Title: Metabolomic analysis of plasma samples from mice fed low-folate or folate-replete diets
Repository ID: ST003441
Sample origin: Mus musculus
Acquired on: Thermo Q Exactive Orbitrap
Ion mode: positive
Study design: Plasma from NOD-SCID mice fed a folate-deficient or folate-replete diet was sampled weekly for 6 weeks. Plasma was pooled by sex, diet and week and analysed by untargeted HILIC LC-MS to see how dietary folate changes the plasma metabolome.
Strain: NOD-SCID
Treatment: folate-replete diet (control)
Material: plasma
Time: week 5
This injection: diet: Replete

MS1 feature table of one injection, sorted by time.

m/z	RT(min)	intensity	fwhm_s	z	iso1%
136.087	4.29	1.4e5	36	-	-
258.108	4.29	7.3e4	17	-	-
90.066	4.29	6.7e4	8	-	-
188.092	4.29	6.6e4	26	-	-
123.040	4.29	6.0e4	18	-	-
96.044	4.29	5.5e4	11	-	-
172.097	4.31	2.0e5	36	-	-
84.508	4.31	1.2e5	29	-	-
544.340	4.31	6.4e4	25	-	-
176.152	4.33	5.9e4	8	-	-
244.933	4.33	5.3e4	14	-	-
304.248	4.33	5.2e4	24	-	-
252.997	4.33	5.2e4	18	-	-
86.951	4.35	6.0e4	12	-	-
240.123	4.35	5.9e4	6	-	-
246.134	4.35	5.5e4	7	-	-
135.060	4.37	1.3e5	31	-	-
135.107	4.39	2.8e5	78	-	-
115.058	4.39	9.0e4	18	-	-
322.910	4.39	6.6e4	22	-	-
195.138	4.39	5.5e4	25	-	-
136.062	4.41	2.0e5	18	-	-
164.092	4.41	1.5e5	22	-	-
225.123	4.41	8.5e4	62	-	-
144.928	4.41	5.9e4	16	-	-
126.066	4.43	4.0e5	25	-	-
151.098	4.43	2.6e5	6	-	-
122.071	4.43	2.2e5	5	-	-
110.071	4.43	2.1e5	6	-	-
271.092	4.43	1.4e5	16	-	-
176.038	4.43	1.3e5	23	-	-
280.162	4.43	9.4e4	92	-	-
149.082	4.43	7.8e4	10	-	-
195.113	4.43	6.6e4	23	-	-
159.113	4.43	6.6e4	22	-	-
122.096	4.43	6.3e4	12	-	-
338.161	4.43	6.2e4	47	-	-
234.185	4.43	5.5e4	17	-	-
117.085	4.45	4.4e5	4	-	-
217.118	4.45	2.4e5	24	-	-
128.082	4.45	2.1e5	10	-	-
134.027	4.45	1.8e5	18	-	-
125.096	4.45	7.0e4	18	-	-
153.066	4.45	6.9e4	42	-	-
90.066	4.45	6.4e4	7	-	-
895.755	4.45	5.3e4	12	-	-
212.106	4.47	3.2e5	24	-	-
212.081	4.47	1.5e5	5	-	-
137.108	4.47	9.5e4	104	-	-
87.510	4.47	9.3e4	20	-	-
172.060	4.47	7.6e4	26	-	-
257.165	4.47	6.7e4	17	-	-
828.083	4.47	6.3e4	37	-	-
120.066	4.47	6.3e4	10	-	-
338.342	4.47	5.5e4	13	-	-
168.102	4.49	7.2e4	13	-	-
324.091	4.49	6.9e4	17	-	-
200.165	4.49	6.8e4	77	-	-
314.179	4.49	6.4e4	13	-	-
151.123	4.49	5.7e4	6	-	-
135.143	4.51	1.4e5	29	-	-
536.166	4.51	8.6e4	24	-	-
380.173	4.51	8.5e4	76	-	-
169.134	4.51	8.0e4	67	-	-
251.054	4.51	6.8e4	10	-	-
88.021	4.51	6.6e4	11	-	-
142.123	4.51	5.9e4	14	-	-
186.149	4.51	5.4e4	30	-	-
124.076	4.51	5.2e4	20	-	-
160.097	4.53	1.6e5	54	-	-
220.124	4.53	6.5e4	8	-	-
230.118	4.53	5.2e4	11	-	-
115.087	4.55	1.7e5	13	-	-
199.108	4.55	8.3e4	26	-	-
157.097	4.55	7.7e4	77	-	-
180.063	4.55	7.7e4	12	-	-
179.064	4.55	6.5e4	31	-	-
500.890	4.55	6.2e4	13	-	-
422.184	4.55	5.3e4	7	-	-
139.042	4.55	5.2e4	10	-	-
158.081	4.57	2.4e5	46	-	-
206.140	4.57	9.4e4	34	-	-
176.079	4.57	8.2e4	23	-	-
196.083	4.57	6.7e4	13	-	-
90.066	4.57	6.1e4	22	-	-
156.111	4.57	5.4e4	12	-	-
112.076	4.59	9.8e4	24	-	-
169.097	4.59	8.1e4	13	-	-
82.065	4.59	6.6e4	29	-	-
198.074	4.61	6.4e5	16	-	-
177.089	4.61	2.4e5	23	-	-
160.133	4.61	7.7e4	6	-	-
171.117	4.61	6.3e4	17	-	-
400.887	4.61	6.3e4	32	-	-
131.034	4.63	3.9e5	24	-	-
254.069	4.63	1.4e5	18	-	-
84.396	4.63	9.9e4	8	-	-
774.597	4.63	7.6e4	12	-	-
169.122	4.63	6.1e4	12	-	-
171.076	4.65	3.7e5	47	-	-
176.100	4.65	3.7e5	25	-	-
220.056	4.65	2.7e5	20	-	-
176.028	4.65	2.0e5	17	-	-
176.102	4.65	1.5e5	20	-	-
212.128	4.65	1.0e5	73	-	-
167.101	4.65	1.0e5	103	-	-
336.193	4.65	9.8e4	56	-	-
220.033	4.65	7.8e4	10	-	-
744.553	4.65	7.4e4	35	-	-
114.098	4.65	7.2e4	12	-	-
328.173	4.67	4.8e5	17	-	-
176.098	4.67	2.8e5	19	-	-
272.150	4.67	1.5e5	153	-	-
99.055	4.67	1.3e5	41	-	-
238.119	4.67	1.1e5	44	-	-
89.090	4.67	1.1e5	14	-	-
186.076	4.67	9.5e4	11	-	-
296.149	4.67	8.2e4	34	-	-
904.827	4.67	6.4e4	14	-	-
127.087	4.67	6.3e4	24	-	-
146.977	4.67	6.0e4	22	-	-
302.196	4.67	5.9e4	11	-	-
203.184	4.67	5.4e4	6	-	-
462.146	4.67	5.3e4	7	-	-
924.799	4.67	5.1e4	7	-	-
242.100	4.69	4.4e5	26	-	-
176.085	4.69	3.6e5	10	-	-
325.154	4.69	3.5e5	17	-	-
115.063	4.69	2.1e5	14	-	-
85.028	4.69	1.8e5	25	-	-
116.079	4.69	1.8e5	13	-	-
233.163	4.69	1.6e5	10	-	-
138.055	4.69	1.6e5	24	-	-
136.048	4.69	9.3e4	18	-	-
256.264	4.69	7.7e4	11	-	-
332.185	4.69	7.5e4	22	-	-
187.108	4.69	6.3e4	7	-	-
227.139	4.69	6.2e4	10	-	-
176.031	4.71	1.9e5	16	-	-
331.002	4.71	1.1e5	34	-	-
181.097	4.71	9.0e4	26	-	-
154.123	4.71	7.6e4	86	-	-
628.538	4.71	5.4e4	11	-	-
202.107	4.73	3.0e5	23	-	-
212.106	4.73	2.8e5	10	-	-
339.141	4.73	1.4e5	8	-	-
176.155	4.73	1.3e5	22	-	-
169.086	4.73	7.7e4	12	-	-
157.097	4.73	7.6e4	18	-	-
147.102	4.73	6.4e4	8	-	-
220.143	4.73	5.7e4	8	-	-
118.082	4.75	3.4e5	16	-	-
117.118	4.75	1.2e5	16	-	-
88.039	4.75	6.1e4	19	-	-
328.202	4.75	5.5e4	7	-	-
135.107	4.77	2.1e5	7	-	-
139.067	4.77	1.5e5	17	-	-
137.108	4.77	7.9e4	18	-	-
127.075	4.77	5.4e4	11	-	-
342.160	4.79	1.9e5	13	-	-
137.046	4.79	1.0e5	23	-	-
215.139	4.81	1.8e5	46	-	-
176.071	4.81	9.9e4	14	-	-
208.072	4.81	9.3e4	13	-	-
140.071	4.81	8.0e4	11	-	-
123.117	4.81	7.5e4	28	-	-
116.034	4.83	1.2e5	14	-	-
338.342	4.83	1.0e5	53	-	-
278.196	4.83	9.2e4	30	-	-
130.065	4.83	8.8e4	18	-	-
248.064	4.83	8.5e4	16	-	-
237.087	4.83	8.3e4	14	-	-
244.133	4.83	6.8e4	10	-	-
159.113	4.83	6.7e4	13	-	-
133.101	4.83	6.1e4	13	-	-
170.093	4.83	5.5e4	8	-	-
116.071	4.85	3.5e5	23	-	-
84.396	4.85	1.0e5	24	-	-
437.170	4.85	8.6e4	11	-	-
184.058	4.85	7.6e4	16	-	-
173.081	4.85	6.7e4	14	-	-
112.051	4.87	4.6e5	18	-	-
212.105	4.87	4.1e5	10	-	-
110.071	4.87	3.0e5	5	-	-
128.082	4.87	2.7e5	6	-	-
101.071	4.87	2.6e5	5	-	-
151.097	4.87	2.6e5	6	-	-
181.053	4.87	2.0e5	17	-	-
184.097	4.87	1.5e5	31	-	-
116.115	4.87	1.3e5	86	-	-
166.107	4.87	1.1e5	17	-	-
153.132	4.87	1.0e5	28	-	-
142.097	4.87	8.2e4	10	-	-
185.092	4.87	7.5e4	11	-	-
214.099	4.89	5.1e5	167	-	-
241.155	4.89	3.4e5	67	-	-
298.114	4.89	1.5e5	19	-	-
143.082	4.89	1.4e5	26	-	-
804.550	4.89	7.9e4	40	-	-
212.060	4.89	7.0e4	7	-	-
894.754	4.89	6.1e4	8	-	-
168.069	4.91	5.7e5	44	-	-
149.081	4.91	2.0e5	16	-	-
135.097	4.91	1.8e5	14	-	-
166.093	4.91	1.8e5	8	-	-
229.199	4.91	1.0e5	46	-	-
163.042	4.91	1.0e5	19	-	-
167.034	4.91	9.1e4	38	-	-
87.510	4.91	9.0e4	25	-	-
248.186	4.91	8.3e4	13	-	-
168.102	4.91	8.2e4	12	-	-
123.080	4.91	8.0e4	23	-	-
212.113	4.91	7.6e4	8	-	-
155.082	4.91	7.0e4	31	-	-
254.139	4.91	5.1e4	19	-	-
168.150	4.93	1.6e5	36	-	-
182.085	4.93	1.2e5	24	-	-
119.069	4.93	9.7e4	20	-	-
171.063	4.93	9.0e4	14	-	-
212.075	4.93	7.5e4	10	-	-
187.108	4.93	7.4e4	8	-	-
924.799	4.93	6.3e4	10	-	-
500.890	4.93	5.4e4	7	-	-
135.096	4.95	2.7e5	32	-	-
120.076	4.95	2.4e5	11	-	-
382.877	4.95	1.1e5	42	-	-
878.808	4.95	8.3e4	18	-	-
96.064	4.95	7.5e4	6	-	-
166.117	4.95	5.4e4	12	-	-
146.118	4.97	5.7e5	22	-	-
131.049	4.97	5.2e5	10	-	-
144.138	4.97	2.7e5	17	-	-
140.079	4.97	2.3e5	22	-	-
207.113	4.97	1.6e5	22	-	-
77.038	4.97	1.5e5	17	-	-
113.060	4.97	1.3e5	23	-	-
144.081	4.97	1.3e5	22	-	-
244.064	4.97	1.3e5	23	-	-
422.184	4.97	1.0e5	47	-	-
90.055	4.97	8.9e4	49	-	-
121.028	4.97	7.9e4	53	-	-
796.583	4.97	6.9e4	16	-	-
120.073	4.97	6.2e4	13	-	-
169.097	4.97	5.3e4	12	-	-
210.050	4.99	3.5e5	22	-	-
98.071	4.99	3.2e5	6	-	-
166.079	4.99	2.4e5	13	-	-
548.297	4.99	1.9e5	24	-	-
140.082	4.99	1.6e5	22	-	-
93.070	4.99	1.6e5	18	-	-
84.508	4.99	1.1e5	13	-	-
212.079	4.99	1.0e5	19	-	-
701.557	4.99	1.0e5	25	-	-
421.200	4.99	9.3e4	32	-	-
922.784	4.99	8.1e4	17	-	-
129.143	4.99	7.9e4	14	-	-
689.558	4.99	7.8e4	17	-	-
257.165	4.99	7.7e4	34	-	-
120.066	4.99	7.0e4	31	-	-
137.082	4.99	6.7e4	8	-	-
71.085	4.99	6.5e4	20	-	-
84.620	4.99	6.5e4	41	-	-
176.175	4.99	5.8e4	8	-	-
87.175	4.99	5.6e4	53	-	-
103.054	5.01	6.0e5	12	-	-
212.177	5.01	2.2e5	16	-	-
107.049	5.01	1.6e5	22	-	-
404.218	5.01	1.5e5	22	-	-
135.143	5.01	1.3e5	37	-	-
113.035	5.01	1.3e5	19	-	-
199.116	5.01	1.2e5	18	-	-
245.149	5.01	1.1e5	46	-	-
87.511	5.01	9.9e4	16	-	-
156.102	5.01	8.6e4	8	-	-
119.073	5.01	8.4e4	23	-	-
244.118	5.01	8.4e4	40	-	-
211.144	5.01	6.2e4	16	-	-
158.090	5.03	2.7e5	17	-	-
782.257	5.03	1.4e5	19	-	-
121.078	5.03	1.3e5	12	-	-
128.107	5.03	1.2e5	24	-	-
536.166	5.03	1.0e5	14	-	-
785.650	5.03	9.2e4	26	-	-
744.552	5.03	8.3e4	11	-	-
135.117	5.03	7.7e4	14	-	-
86.951	5.03	7.7e4	41	-	-
248.164	5.03	7.4e4	22	-	-
757.555	5.03	7.1e4	23	-	-
188.092	5.03	5.2e4	14	-	-
111.081	5.05	5.9e5	19	-	-
91.054	5.05	1.6e5	20	-	-
256.263	5.05	1.0e5	36	-	-
175.148	5.05	8.4e4	36	-	-
171.117	5.05	7.7e4	17	-	-
157.086	5.05	7.5e4	12	-	-
304.248	5.05	6.3e4	14	-	-
212.086	5.07	5.4e5	43	-	-
83.060	5.07	4.8e5	8	-	-
120.077	5.07	2.7e5	11	-	-
212.013	5.07	2.1e5	26	-	-
120.046	5.07	1.6e5	17	-	-
166.031	5.07	1.5e5	12	-	-
84.396	5.07	1.2e5	20	-	-
217.140	5.07	8.1e4	11	-	-
246.134	5.07	7.8e4	31	-	-
549.301	5.07	7.5e4	7	-	-
177.055	5.07	7.0e4	53	-	-
812.670	5.07	6.5e4	38	-	-
240.123	5.07	6.0e4	25	-	-
142.123	5.07	5.5e4	12	-	-
248.170	5.09	3.1e5	248	-	-
781.255	5.09	2.4e5	18	-	-
828.083	5.09	1.5e5	26	-	-
169.085	5.09	1.2e5	18	-	-
135.061	5.09	1.1e5	25	-	-
497.343	5.09	1.1e5	43	-	-
120.116	5.09	1.0e5	11	-	-
210.113	5.09	8.6e4	107	-	-
90.066	5.09	8.1e4	25	-	-
338.161	5.09	7.3e4	26	-	-
151.123	5.09	6.6e4	12	-	-
791.282	5.09	6.5e4	19	-	-
140.071	5.09	6.5e4	38	-	-
190.086	5.11	2.3e5	20	-	-
220.077	5.11	1.5e5	25	-	-
84.508	5.11	1.1e5	7	-	-
152.107	5.11	1.1e5	20	-	-
416.028	5.11	9.4e4	23	-	-
620.166	5.11	8.6e4	56	-	-
262.144	5.11	8.1e4	12	-	-
269.074	5.11	7.6e4	13	-	-
153.066	5.11	6.7e4	44	-	-
89.618	5.11	5.8e4	36	-	-
151.061	5.11	5.6e4	6	-	-
213.094	5.13	4.1e5	152	-	-
423.183	5.13	2.4e5	32	-	-
166.079	5.13	2.1e5	10	-	-
182.085	5.13	1.2e5	22	-	-
251.047	5.13	1.2e5	40	-	-
336.181	5.13	9.5e4	41	-	-
220.182	5.13	8.5e4	136	-	-
156.066	5.13	8.0e4	10	-	-
195.088	5.15	8.8e4	80	-	-
243.149	5.15	8.6e4	17	-	-
150.055	5.15	8.5e4	39	-	-
172.170	5.15	7.1e4	19	-	-
203.184	5.15	5.6e4	18	-	-
97.040	5.17	1.3e5	40	-	-
380.173	5.17	1.0e5	47	-	-
169.134	5.17	8.3e4	29	-	-
165.076	5.19	8.5e4	8	-	-
773.586	5.19	8.4e4	36	-	-
152.071	5.19	6.7e4	23	-	-
406.222	5.19	6.5e4	18	-	-
141.066	5.21	3.7e5	22	-	-
84.508	5.21	1.1e5	7	-	-
280.121	5.21	6.9e4	13	-	-
169.122	5.21	6.7e4	20	-	-
421.322	5.21	6.7e4	43	-	-
200.164	5.21	5.9e4	38	-	-
234.185	5.21	5.2e4	19	-	-
297.160	5.23	1.3e5	53	-	-
120.086	5.23	1.2e5	25	-	-
252.997	5.23	7.7e4	37	-	-
314.179	5.23	6.4e4	19	-	-
82.065	5.23	6.0e4	24	-	-
189.073	5.25	3.1e5	17	-	-
87.511	5.25	1.0e5	20	-	-
157.097	5.25	7.3e4	61	-	-
168.138	5.27	2.6e5	317	-	-
206.140	5.27	1.3e5	32	-	-
84.396	5.27	1.0e5	13	-	-
169.097	5.27	7.2e4	16	-	-
689.558	5.27	6.7e4	23	-	-
79.021	5.27	6.1e4	30	-	-
434.334	5.29	1.4e5	93	-	-
73.076	5.29	7.4e4	29	-	-
286.139	5.29	6.5e4	23	-	-
192.138	5.29	6.3e4	39	-	-
421.173	5.29	6.0e4	26	-	-
186.113	5.29	5.9e4	17	-	-
302.125	5.31	1.1e5	13	-	-
127.087	5.31	6.2e4	24	-	-
312.128	5.33	1.7e5	13	-	-
314.088	5.33	1.3e5	11	-	-
254.175	5.33	6.7e4	17	-	-
212.897	5.33	6.3e4	22	-	-
141.091	5.33	6.0e4	30	-	-
188.092	5.33	5.8e4	14	-	-
236.165	5.33	5.6e4	13	-	-
262.144	5.33	5.5e4	12	-	-
128.954	5.35	1.8e5	24	-	-
304.899	5.35	1.0e5	86	-	-
167.107	5.35	8.3e4	25	-	-
400.887	5.35	5.9e4	26	-	-
138.055	5.35	5.8e4	17	-	-
879.738	5.35	5.8e4	23	-	-
406.202	5.35	5.5e4	24	-	-
148.112	5.35	5.1e4	12	-	-
159.028	5.37	3.6e5	17	-	-
